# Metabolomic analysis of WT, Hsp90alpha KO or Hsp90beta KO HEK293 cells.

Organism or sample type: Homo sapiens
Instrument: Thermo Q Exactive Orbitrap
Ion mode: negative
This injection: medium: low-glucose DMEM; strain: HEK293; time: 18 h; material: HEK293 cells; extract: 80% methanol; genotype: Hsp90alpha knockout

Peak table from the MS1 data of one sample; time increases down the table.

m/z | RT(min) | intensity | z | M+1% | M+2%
263.097 | 8.63 | 2.3e5 | 1 | 13 | -
412.209 | 8.63 | 1.3e5 | - | - | -
71.014 | 8.63 | 9.6e4 | - | - | -
208.119 | 8.63 | 5.4e4 | - | - | -
312.142 | 8.63 | 5.1e4 | - | - | -
425.191 | 8.63 | 4.3e4 | - | - | -
726.814 | 8.63 | 3.8e4 | - | - | -
464.240 | 8.65 | 3.1e5 | 1 | 24 | -
319.143 | 8.65 | 1.7e5 | - | - | -
242.052 | 8.65 | 1.5e5 | - | - | -
430.219 | 8.65 | 1.3e5 | - | - | -
366.150 | 8.65 | 1.2e5 | - | - | -
146.053 | 8.65 | 1.1e5 | - | - | -
346.162 | 8.65 | 1.0e5 | - | - | -
223.050 | 8.65 | 9.8e4 | - | - | -
321.140 | 8.65 | 7.8e4 | - | - | -
534.147 | 8.65 | 6.8e4 | - | - | -
522.245 | 8.65 | 6.8e4 | - | - | -
146.055 | 8.65 | 6.5e4 | - | - | -
146.036 | 8.65 | 5.9e4 | - | - | -
248.072 | 8.65 | 4.5e4 | - | - | -
444.171 | 8.65 | 3.8e4 | - | - | -
360.130 | 8.67 | 3.5e5 | - | - | -
238.025 | 8.67 | 3.4e5 | 1 | 10 | 32
185.076 | 8.67 | 2.9e5 | - | - | -
221.053 | 8.67 | 2.7e5 | - | - | -
113.025 | 8.67 | 2.6e5 | - | - | -
265.044 | 8.67 | 2.6e5 | - | - | -
580.164 | 8.67 | 9.3e4 | - | - | -
126.905 | 8.67 | 8.9e4 | - | - | -
544.228 | 8.67 | 8.2e4 | - | - | -
216.043 | 8.67 | 8.2e4 | - | - | -
225.055 | 8.67 | 7.5e4 | - | - | -
391.155 | 8.67 | 6.9e4 | - | - | -
167.066 | 8.67 | 6.6e4 | - | - | -
130.061 | 8.67 | 5.2e4 | - | - | -
396.199 | 8.67 | 5.2e4 | - | - | -
500.126 | 8.67 | 4.2e4 | - | - | -
404.167 | 8.67 | 3.7e4 | - | - | -
338.056 | 8.69 | 3.3e5 | 1 | 16 | -
